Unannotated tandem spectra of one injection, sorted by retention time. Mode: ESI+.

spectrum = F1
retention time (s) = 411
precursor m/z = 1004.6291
mz	INTENSITY
184.0749	0.132
808.0272	0.022
810.5985	1.000
1004.6440	0.144
//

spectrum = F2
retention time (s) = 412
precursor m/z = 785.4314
mz	INTENSITY
124.9998	0.071
184.0733	1.000
185.0743	0.089
185.0886	0.027
186.0682	0.040
504.3354	0.022
783.1521	0.055
//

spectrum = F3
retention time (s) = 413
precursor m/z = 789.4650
mz	INTENSITY
125.0019	0.042
184.0743	1.000
185.0772	0.372
186.0782	0.226
187.0813	0.031
786.6041	0.025
787.1010	0.035
787.6064	0.043
//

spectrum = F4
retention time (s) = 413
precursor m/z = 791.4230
mz	INTENSITY
125.0001	0.042
184.0725	1.000
185.0760	0.344
186.0777	0.777
605.5510	0.110
606.5372	0.110
606.5720	0.110
651.5328	0.874
651.5663	0.114
789.6038	0.314
//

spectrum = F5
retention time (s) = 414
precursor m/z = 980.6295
mz	INTENSITY
184.0739	0.121
786.5989	1.000
980.6279	0.198
//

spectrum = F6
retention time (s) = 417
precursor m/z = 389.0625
mz	INTENSITY
116.9685	0.337
134.9824	0.054
152.9902	0.035
195.0361	1.000
371.0547	0.156
//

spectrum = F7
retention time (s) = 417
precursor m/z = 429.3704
mz	INTENSITY
135.0856	0.022
137.0973	0.011
157.0045	0.024
163.1103	0.118
165.0910	0.347
429.3725	1.000
//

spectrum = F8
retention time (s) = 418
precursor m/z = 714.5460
mz	INTENSITY
280.2950	0.035
337.2738	0.418
376.2684	0.041
378.2732	0.285
378.2954	0.023
460.2787	0.025
551.5109	0.033
573.5245	0.211
696.5331	0.055
714.5510	1.000
//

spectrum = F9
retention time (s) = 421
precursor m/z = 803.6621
mz	INTENSITY
125.0009	0.046
184.0729	1.000
185.0784	0.106
186.0814	0.056
604.5339	0.057
620.6155	0.043
744.5842	0.092
745.5654	0.045
745.5905	0.213
785.6470	0.054
//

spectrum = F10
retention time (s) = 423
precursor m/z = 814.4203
mz	INTENSITY
124.9997	0.030
184.0738	1.000
185.0773	0.252
186.0789	0.102
811.0381	0.041
811.0870	0.021
811.4517	0.025
812.6237	0.025
//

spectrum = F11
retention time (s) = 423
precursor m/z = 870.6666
mz	INTENSITY
184.0736	0.144
812.6161	1.000
//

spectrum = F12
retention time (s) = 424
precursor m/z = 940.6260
mz	INTENSITY
184.0743	0.110
746.6050	1.000
812.6221	0.028
858.6063	0.024
880.5949	0.053
940.6271	0.260
//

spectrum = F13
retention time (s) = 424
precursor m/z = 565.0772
mz	INTENSITY
195.0365	0.266
268.9514	0.171
311.0029	0.079
328.0107	0.020
329.0055	0.140
329.0257	0.040
371.0529	1.000
371.0909	0.021
565.0696	0.079
//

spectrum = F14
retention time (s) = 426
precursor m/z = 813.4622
mz	INTENSITY
125.0005	0.038
184.0734	1.000
185.0769	0.113
811.0387	0.051
//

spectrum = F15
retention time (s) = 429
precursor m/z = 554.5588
mz	INTENSITY
253.2723	0.042
264.2682	0.214
265.2714	0.353
266.2764	0.157
283.2833	0.037
284.2870	0.043
506.5218	0.033
518.5195	0.089
534.5207	0.042
536.5289	1.000
//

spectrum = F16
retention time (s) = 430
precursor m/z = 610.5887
mz	INTENSITY
59.0653	0.301
311.2628	0.125
312.2619	0.099
313.2668	0.099
338.2774	0.145
339.2836	0.202
575.4919	0.464
592.5731	0.077
593.5006	0.124
610.5871	1.000
//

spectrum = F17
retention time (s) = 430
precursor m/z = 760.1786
mz	INTENSITY
125.0008	0.037
184.0735	1.000
741.6447	0.053
//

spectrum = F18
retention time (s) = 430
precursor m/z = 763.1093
mz	INTENSITY
125.0010	0.038
184.0736	1.000
185.0785	0.023
760.1799	0.043
//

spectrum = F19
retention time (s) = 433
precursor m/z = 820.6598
mz	INTENSITY
86.0990	0.029
124.9998	0.029
184.0735	1.000
679.5667	0.057
760.5190	0.066
761.5414	0.070
762.6013	0.547
818.0044	0.038
//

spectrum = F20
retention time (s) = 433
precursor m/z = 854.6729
mz	INTENSITY
124.9995	0.025
184.0750	0.523
796.6191	1.000
824.6050	0.073
838.6083	0.023
838.6371	0.151
854.6755	0.246
//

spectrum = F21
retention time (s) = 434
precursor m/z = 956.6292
mz	INTENSITY
184.0747	0.147
237.0806	0.029
762.6005	1.000
839.6381	0.047
956.6315	0.240
//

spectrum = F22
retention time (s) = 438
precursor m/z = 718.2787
mz	INTENSITY
161.1295	0.064
184.0726	0.023
215.1634	0.074
245.2212	0.026
261.2203	0.054
337.2721	1.000
337.2966	0.093
339.2804	0.217
577.5110	0.121
599.5028	0.110
//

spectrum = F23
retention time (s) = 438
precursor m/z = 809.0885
mz	INTENSITY
184.0724	0.387
294.3122	0.073
361.2726	0.186
392.2983	0.089
624.5605	0.175
625.5690	1.000
667.5649	0.078
748.5596	0.110
749.5615	0.941
809.0948	0.152
//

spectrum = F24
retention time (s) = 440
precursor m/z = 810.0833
mz	INTENSITY
184.0740	1.000
185.0746	0.041
616.1917	0.149
626.5804	0.995
750.5700	0.494
750.6089	0.082
780.5988	0.252
810.0809	0.428
//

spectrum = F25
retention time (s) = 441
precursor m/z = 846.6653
mz	INTENSITY
184.0732	0.467
650.5789	0.060
774.5770	0.037
787.5602	0.099
788.6161	1.000
833.6473	0.030
843.9508	0.031
//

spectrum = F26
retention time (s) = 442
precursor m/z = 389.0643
mz	INTENSITY
116.9689	0.300
134.9791	0.042
152.9895	0.029
195.0364	1.000
329.0121	0.021
371.0536	0.150
389.0635	0.058
//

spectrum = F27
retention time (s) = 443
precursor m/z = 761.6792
mz	INTENSITY
125.0025	0.021
184.0730	1.000
185.0758	0.071
759.1976	0.022
//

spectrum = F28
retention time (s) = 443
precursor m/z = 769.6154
mz	INTENSITY
184.0733	0.113
606.5403	0.073
610.5938	0.271
628.5373	0.107
628.6025	0.807
708.5845	0.094
710.5128	0.037
726.5118	0.060
751.6291	0.042
769.6151	1.000
//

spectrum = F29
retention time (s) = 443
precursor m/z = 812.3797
mz	INTENSITY
125.0033	0.038
184.0743	1.000
185.0765	0.037
598.5771	0.026
618.1859	0.026
782.6020	0.041
799.6528	0.030
//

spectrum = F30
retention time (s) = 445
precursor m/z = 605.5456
mz	INTENSITY
215.1425	0.124
223.0521	0.268
241.0636	0.135
271.2050	0.304
279.1138	1.000
297.1242	0.135
335.1772	0.684
493.1917	0.143
549.2479	0.134
605.5493	0.895
//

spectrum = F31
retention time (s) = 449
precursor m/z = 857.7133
mz	INTENSITY
184.0739	0.334
797.5007	0.020
798.5042	0.028
798.6200	0.033
799.6615	1.000
//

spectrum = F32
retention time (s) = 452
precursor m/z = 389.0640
mz	INTENSITY
116.9688	0.334
134.9782	0.045
152.9885	0.021
195.0365	1.000
371.0556	0.185
389.0667	0.055
//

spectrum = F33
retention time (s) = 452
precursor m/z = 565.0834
mz	INTENSITY
116.9673	0.046
195.0354	0.267
311.0035	0.079
329.0066	0.112
329.0276	0.023
353.0428	0.065
371.0540	1.000
565.0781	0.045
//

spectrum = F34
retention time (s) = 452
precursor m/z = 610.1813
mz	INTENSITY
147.0645	0.028
221.0845	0.113
266.9973	0.125
281.0515	0.142
326.9702	0.033
355.0696	0.582
400.9856	0.114
415.0414	0.075
575.5072	0.052
610.1827	1.000
//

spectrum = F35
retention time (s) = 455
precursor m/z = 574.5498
mz	INTENSITY
250.2485	0.071
262.2515	0.498
280.2600	0.019
556.5370	0.026
556.5575	0.092
574.5499	1.000
//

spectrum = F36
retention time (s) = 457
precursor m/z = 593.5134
mz	INTENSITY
311.2558	0.141
313.2721	0.461
331.2946	0.087
337.2780	0.455
339.2900	0.059
501.4814	0.143
575.5054	1.000
575.5575	0.115
593.5069	0.540
//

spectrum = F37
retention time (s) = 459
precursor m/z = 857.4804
mz	INTENSITY
184.0692	0.036
195.0348	0.890
857.4816	1.000
//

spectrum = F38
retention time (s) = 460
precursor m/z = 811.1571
mz	INTENSITY
184.0703	0.021
626.5838	1.000
627.5680	0.151
627.5972	0.436
750.5769	0.834
751.5750	0.595
809.6440	0.236
//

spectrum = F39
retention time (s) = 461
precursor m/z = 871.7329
mz	INTENSITY
184.0724	0.282
652.5980	0.104
776.5867	0.106
795.6768	0.024
812.5730	0.047
813.6188	0.021
813.6813	1.000
871.7334	0.131
//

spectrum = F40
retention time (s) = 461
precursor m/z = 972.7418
mz	INTENSITY
252.2675	0.052
264.2675	0.172
612.6171	0.070
630.6138	0.958
648.6230	0.056
792.6637	0.166
912.6670	0.231
954.7191	0.859
954.7552	0.067
972.7355	1.000
//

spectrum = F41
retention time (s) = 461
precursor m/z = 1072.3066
mz	INTENSITY
281.0504	0.058
341.0173	0.061
355.0695	0.247
371.0959	0.048
371.1173	0.085
429.0884	0.111
445.1181	0.184
503.1021	0.143
1037.2837	0.106
1072.3051	1.000
//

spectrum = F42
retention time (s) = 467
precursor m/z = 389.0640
mz	INTENSITY
116.9687	0.342
134.9790	0.042
152.9897	0.025
195.0359	1.000
371.0555	0.151
389.0654	0.053
//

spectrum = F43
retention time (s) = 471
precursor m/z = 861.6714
mz	INTENSITY
184.0721	0.017
678.6205	0.150
802.6066	0.195
802.6559	0.021
803.6638	0.012
824.6494	0.012
831.6538	0.008
835.6513	0.022
835.6909	0.006
861.6807	1.000
//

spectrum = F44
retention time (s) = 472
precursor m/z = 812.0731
mz	INTENSITY
184.0735	0.089
264.2686	0.214
265.2699	0.111
613.6096	0.135
618.0045	0.079
628.5894	0.068
630.6125	0.072
631.6230	0.396
752.5967	0.105
793.6705	1.000
//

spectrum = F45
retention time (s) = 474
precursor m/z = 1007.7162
mz	INTENSITY
184.0731	0.177
813.6814	1.000
877.6930	0.039
947.6520	0.042
1007.7087	0.346
//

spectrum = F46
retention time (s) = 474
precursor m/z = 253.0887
mz	INTENSITY
59.0643	0.401
59.0869	0.024
88.9388	0.025
114.9537	0.032
116.9687	0.797
134.9781	0.075
152.9923	0.030
195.0362	1.000
253.0915	0.108
//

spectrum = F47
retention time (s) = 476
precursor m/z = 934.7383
mz	INTENSITY
184.0729	0.135
764.5944	0.021
824.6666	0.021
839.6075	0.096
849.6913	0.036
876.6838	1.000
876.7291	0.039
876.7445	0.022
934.7480	0.127
//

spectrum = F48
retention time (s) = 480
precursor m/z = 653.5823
mz	INTENSITY
59.0653	0.293
380.2920	0.073
635.5742	0.047
635.6116	0.094
653.5742	1.000
//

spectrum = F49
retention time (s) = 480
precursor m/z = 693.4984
mz	INTENSITY
295.1915	0.044
295.2118	0.022
321.2089	0.378
339.2179	0.055
377.2332	0.058
377.2484	0.037
395.2537	0.060
577.4626	0.041
633.4784	0.526
693.4985	1.000
//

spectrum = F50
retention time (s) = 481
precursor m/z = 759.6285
mz	INTENSITY
184.0735	0.843
185.0786	0.092
264.2695	0.170
600.6091	0.376
618.6175	0.981
618.6699	0.033
741.6281	0.091
757.1583	0.028
757.2126	0.028
759.6330	1.000
//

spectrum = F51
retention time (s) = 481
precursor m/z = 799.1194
mz	INTENSITY
217.0197	0.544
393.0371	0.045
409.7523	0.044
411.0453	1.000
587.0517	0.101
605.0732	0.255
618.6068	0.054
781.0769	0.068
799.1214	0.041
//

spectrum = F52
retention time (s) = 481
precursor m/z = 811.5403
mz	INTENSITY
184.0737	0.493
217.0177	0.425
262.2539	0.060
613.6121	0.042
616.5578	0.040
617.5123	1.000
631.6189	0.147
670.6066	0.038
793.6735	0.360
811.5350	0.353
//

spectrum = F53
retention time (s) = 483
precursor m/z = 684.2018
mz	INTENSITY
147.0644	0.018
207.0322	0.026
221.0842	0.046
266.9980	0.025
281.0514	0.033
341.0171	0.221
355.0702	0.102
400.9868	0.023
429.0883	0.278
684.2003	1.000
//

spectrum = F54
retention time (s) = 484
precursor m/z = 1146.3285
mz	INTENSITY
281.0513	0.024
341.0153	0.020
355.0680	0.080
371.0985	0.109
429.0880	0.121
445.1157	0.088
503.1060	0.043
1111.2581	0.021
1111.2872	0.104
1146.3274	1.000
//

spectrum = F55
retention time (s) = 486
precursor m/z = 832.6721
mz	INTENSITY
146.9838	0.011
184.0728	0.076
649.5115	0.106
669.6575	0.032
670.6714	0.027
704.5062	0.014
773.5040	0.055
773.5297	0.011
830.0066	0.011
832.6694	1.000
//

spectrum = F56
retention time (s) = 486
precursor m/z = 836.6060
mz	INTENSITY
184.0741	0.086
217.0171	0.078
642.5795	1.000
652.5956	0.051
653.6010	0.194
777.5233	0.022
777.5936	0.381
833.9670	0.043
834.0125	0.031
//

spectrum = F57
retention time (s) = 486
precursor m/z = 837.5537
mz	INTENSITY
217.0175	0.259
642.5836	0.049
643.5270	0.931
654.6155	0.550
778.6070	1.000
835.0327	0.028
837.5538	0.304
//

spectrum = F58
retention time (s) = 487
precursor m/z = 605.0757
mz	INTENSITY
217.0191	0.999
266.2856	0.056
411.0461	1.000
411.0788	0.085
587.0588	0.372
//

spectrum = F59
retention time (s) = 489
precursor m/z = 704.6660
mz	INTENSITY
59.0652	0.151
59.0896	0.016
184.0716	0.047
184.0917	0.007
185.0720	0.010
262.2556	0.017
628.5889	0.057
704.6638	1.000
//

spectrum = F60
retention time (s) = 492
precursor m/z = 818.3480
mz	INTENSITY
86.1030	0.050
124.9970	0.051
184.0745	1.000
185.0760	0.264
186.0755	0.185
355.0729	0.068
//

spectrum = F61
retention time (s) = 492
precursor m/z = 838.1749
mz	INTENSITY
86.0992	0.024
614.6402	0.052
654.6179	0.617
655.6075	0.072
778.6053	1.000
779.6094	0.042
779.6378	0.036
805.1146	0.025
834.7040	0.045
838.1754	0.127
//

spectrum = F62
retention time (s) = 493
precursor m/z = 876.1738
mz	INTENSITY
184.0728	0.175
655.6285	0.184
778.6146	0.160
816.6159	0.182
835.1747	0.166
837.6766	0.418
838.6818	0.445
845.6800	0.125
846.1638	0.452
876.1824	1.000
//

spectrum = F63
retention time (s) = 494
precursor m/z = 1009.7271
mz	INTENSITY
184.0728	0.146
815.6968	1.000
1009.7244	0.283
//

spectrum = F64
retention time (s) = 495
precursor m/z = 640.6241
mz	INTENSITY
195.0378	0.147
212.1662	0.022
250.2508	0.085
254.2566	0.102
342.3137	0.028
369.3380	0.030
543.2990	0.036
622.6075	0.237
622.6313	0.256
640.6295	1.000
//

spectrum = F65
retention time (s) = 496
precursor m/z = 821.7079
mz	INTENSITY
184.0731	0.063
608.6288	0.016
614.6193	0.016
632.6349	0.011
638.5733	0.020
638.6444	0.092
762.5720	0.023
762.6329	0.214
763.6027	0.014
821.7031	1.000
//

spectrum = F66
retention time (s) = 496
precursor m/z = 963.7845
mz	INTENSITY
184.0730	0.077
282.2786	0.088
283.2817	0.047
583.5007	0.022
584.5075	0.049
866.6733	0.056
879.7077	0.067
892.7112	0.056
905.7162	0.148
963.7844	1.000
//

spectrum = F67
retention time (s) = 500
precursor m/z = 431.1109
mz	INTENSITY
116.9685	0.216
134.9769	0.038
152.9909	0.032
195.0352	0.652
237.0822	1.000
431.1133	0.078
//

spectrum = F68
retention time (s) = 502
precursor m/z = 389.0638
mz	INTENSITY
116.9688	0.342
134.9794	0.053
152.9886	0.025
195.0362	1.000
371.0531	0.183
389.0650	0.049
//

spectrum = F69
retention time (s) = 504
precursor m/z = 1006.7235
mz	INTENSITY
195.0351	0.251
282.2813	0.092
599.5106	0.059
794.6693	0.163
794.6896	0.106
812.6158	0.090
812.6924	0.083
926.6883	0.066
946.7070	0.075
1006.7154	1.000
//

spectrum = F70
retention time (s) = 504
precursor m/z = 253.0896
mz	INTENSITY
59.0638	0.380
88.9377	0.033
114.9518	0.031
116.9681	0.781
134.9779	0.048
152.9889	0.032
195.0355	1.000
253.0880	0.087
//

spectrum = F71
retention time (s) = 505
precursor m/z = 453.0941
mz	INTENSITY
217.0155	0.235
259.0638	1.000
453.0926	0.130
//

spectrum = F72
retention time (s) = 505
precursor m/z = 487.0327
mz	INTENSITY
146.8737	0.101
148.8896	0.080
195.0332	0.030
232.9831	0.239
324.9055	0.338
342.9129	0.020
427.0081	1.000
445.0233	0.023
//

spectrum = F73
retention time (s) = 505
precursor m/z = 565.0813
mz	INTENSITY
116.9687	0.035
195.0356	0.262
268.9502	0.033
310.9958	0.058
329.0057	0.148
353.0438	0.026
371.0534	1.000
565.0820	0.066
//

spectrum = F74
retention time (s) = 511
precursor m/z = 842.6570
mz	INTENSITY
116.9690	0.072
184.0743	0.123
195.0367	0.960
612.6005	0.024
644.6100	0.037
842.6673	1.000
//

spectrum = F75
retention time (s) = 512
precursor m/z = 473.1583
mz	INTENSITY
116.9717	0.050
195.0372	1.000
237.0828	0.719
237.1042	0.215
279.0914	0.408
390.9690	0.276
//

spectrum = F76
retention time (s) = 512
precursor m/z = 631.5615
mz	INTENSITY
250.2565	0.102
262.2541	0.857
263.2569	0.607
264.2671	0.464
265.2706	0.262
280.2622	0.147
281.2685	0.183
282.2783	0.151
613.6074	0.516
631.5706	1.000
//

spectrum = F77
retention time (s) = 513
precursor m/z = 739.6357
mz	INTENSITY
59.0635	0.114
370.3542	0.021
671.6165	0.184
739.6304	1.000
//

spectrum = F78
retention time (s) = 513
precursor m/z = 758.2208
mz	INTENSITY
147.0659	0.019
221.0850	0.032
281.0512	0.170
326.9651	0.011
341.0183	0.083
355.0685	0.058
415.0355	0.062
429.0890	0.082
503.1068	0.132
758.2226	1.000
//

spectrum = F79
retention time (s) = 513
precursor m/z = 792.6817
mz	INTENSITY
184.0727	0.197
310.3098	0.277
491.3767	0.827
493.3889	1.000
495.4059	0.263
519.3994	0.376
603.5308	0.936
607.5490	0.247
651.5377	0.337
732.5862	0.195
//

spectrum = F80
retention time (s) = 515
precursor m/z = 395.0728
mz	INTENSITY
98.9422	0.066
140.9863	0.123
158.9962	0.022
201.0435	1.000
219.0551	0.048
232.9797	0.073
233.9825	0.022
292.9993	0.025
294.0161	0.049
395.0731	0.572
//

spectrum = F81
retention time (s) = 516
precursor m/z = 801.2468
mz	INTENSITY
217.0183	0.766
218.0203	0.406
412.0495	0.888
413.0515	0.726
589.0474	0.812
607.0286	0.485
607.0833	0.396
658.9860	0.471
740.9875	0.733
783.0825	1.000
//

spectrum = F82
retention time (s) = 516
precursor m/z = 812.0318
mz	INTENSITY
184.0751	0.068
353.0459	0.034
355.8801	0.036
441.9871	0.113
515.8995	0.024
531.8983	0.022
575.9541	0.057
618.0037	1.000
812.0333	0.311
//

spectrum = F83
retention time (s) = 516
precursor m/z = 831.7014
mz	INTENSITY
184.0731	0.162
185.0773	0.020
195.0356	0.033
196.0375	0.007
370.3584	0.011
829.0387	0.012
831.7035	1.000
//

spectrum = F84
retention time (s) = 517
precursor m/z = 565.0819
mz	INTENSITY
116.9683	0.036
195.0355	0.312
268.9509	0.042
310.9971	0.053
329.0075	0.143
353.0421	0.028
371.0540	1.000
565.0807	0.072
//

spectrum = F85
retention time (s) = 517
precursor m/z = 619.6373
mz	INTENSITY
250.2524	0.114
264.2683	1.000
265.2736	0.959
278.2862	0.591
278.3081	0.174
279.2885	0.623
282.2722	0.189
283.2921	0.216
354.3686	0.121
601.6135	0.698
//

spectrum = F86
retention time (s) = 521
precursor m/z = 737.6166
mz	INTENSITY
180.0041	0.082
264.2587	0.199
418.3428	0.250
432.2857	0.254
579.5339	0.772
579.5539	0.441
618.6132	0.152
661.6122	0.314
684.5659	0.320
702.5759	1.000
//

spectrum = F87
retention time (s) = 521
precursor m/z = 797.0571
mz	INTENSITY
340.9025	0.068
427.0104	0.182
512.4070	0.027
516.9205	0.021
516.9368	0.021
518.9456	0.055
530.4294	0.073
530.4468	0.021
603.0269	1.000
797.0585	0.509
//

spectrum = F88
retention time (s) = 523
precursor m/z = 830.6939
mz	INTENSITY
116.9691	0.025
184.0736	0.114
195.0360	0.422
618.6213	0.016
647.4921	0.011
828.0621	0.010
830.6881	1.000
//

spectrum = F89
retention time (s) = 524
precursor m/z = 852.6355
mz	INTENSITY
184.0728	0.023
217.0187	0.083
658.6105	1.000
793.6173	0.031
852.6428	0.371
//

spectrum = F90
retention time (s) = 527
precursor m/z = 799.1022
mz	INTENSITY
217.0177	0.530
393.0358	0.036
411.0462	1.000
587.0541	0.229
605.0725	0.381
781.0781	0.112
799.1000	0.167
//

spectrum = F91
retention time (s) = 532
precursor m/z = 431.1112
mz	INTENSITY
116.9686	0.178
134.9787	0.045
152.9903	0.021
195.0352	0.723
237.0827	1.000
431.1100	0.091
//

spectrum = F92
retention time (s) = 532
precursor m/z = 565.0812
mz	INTENSITY
116.9690	0.034
195.0359	0.298
268.9478	0.039
310.9971	0.064
329.0068	0.151
353.0429	0.034
371.0540	1.000
565.0789	0.083
//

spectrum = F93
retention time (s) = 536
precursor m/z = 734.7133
mz	INTENSITY
184.0747	0.365
437.3619	0.739
463.3787	0.589
489.3880	0.375
491.3998	0.180
517.4225	0.239
545.4614	0.201
573.4821	0.443
601.5269	0.404
734.7092	1.000
//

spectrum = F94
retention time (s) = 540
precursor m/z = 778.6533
mz	INTENSITY
221.0451	0.194
442.2934	0.091
461.2944	0.130
473.3261	0.290
648.4588	0.507
719.4453	0.084
725.6099	0.143
743.6201	1.000
761.6575	0.087
778.6539	0.691
//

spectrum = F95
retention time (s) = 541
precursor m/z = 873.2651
mz	INTENSITY
59.0671	0.050
184.0726	0.076
873.2686	1.000
//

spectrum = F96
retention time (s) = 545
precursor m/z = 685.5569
mz	INTENSITY
264.2729	0.036
317.2162	0.067
411.3543	0.086
412.3564	0.063
439.3749	0.091
440.3767	0.168
467.4073	0.082
468.4175	0.111
496.4495	0.053
685.5534	1.000
//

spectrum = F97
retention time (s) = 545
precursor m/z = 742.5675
mz	INTENSITY
184.0725	0.131
699.5037	0.021
707.4990	0.021
742.5579	1.000
//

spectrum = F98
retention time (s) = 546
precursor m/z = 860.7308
mz	INTENSITY
184.0720	0.057
195.0359	0.155
196.0405	0.049
561.4508	0.047
563.4690	0.116
587.4642	0.066
589.4845	0.058
601.5142	0.051
843.6959	0.064
860.7303	1.000
//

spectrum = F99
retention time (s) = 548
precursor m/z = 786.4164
mz	INTENSITY
184.0736	0.113
208.0001	0.014
369.3588	0.009
786.4133	1.000
//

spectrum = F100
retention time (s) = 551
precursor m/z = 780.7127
mz	INTENSITY
184.0730	0.151
262.2526	0.116
475.3307	0.150
500.4828	0.115
549.4877	0.250
577.5187	1.000
597.4858	0.409
721.4799	0.436
745.6235	0.805
780.7214	0.711
//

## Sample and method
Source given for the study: Homo sapiens/Rattus norvegicus
Run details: method: QTOF positive mode
Title: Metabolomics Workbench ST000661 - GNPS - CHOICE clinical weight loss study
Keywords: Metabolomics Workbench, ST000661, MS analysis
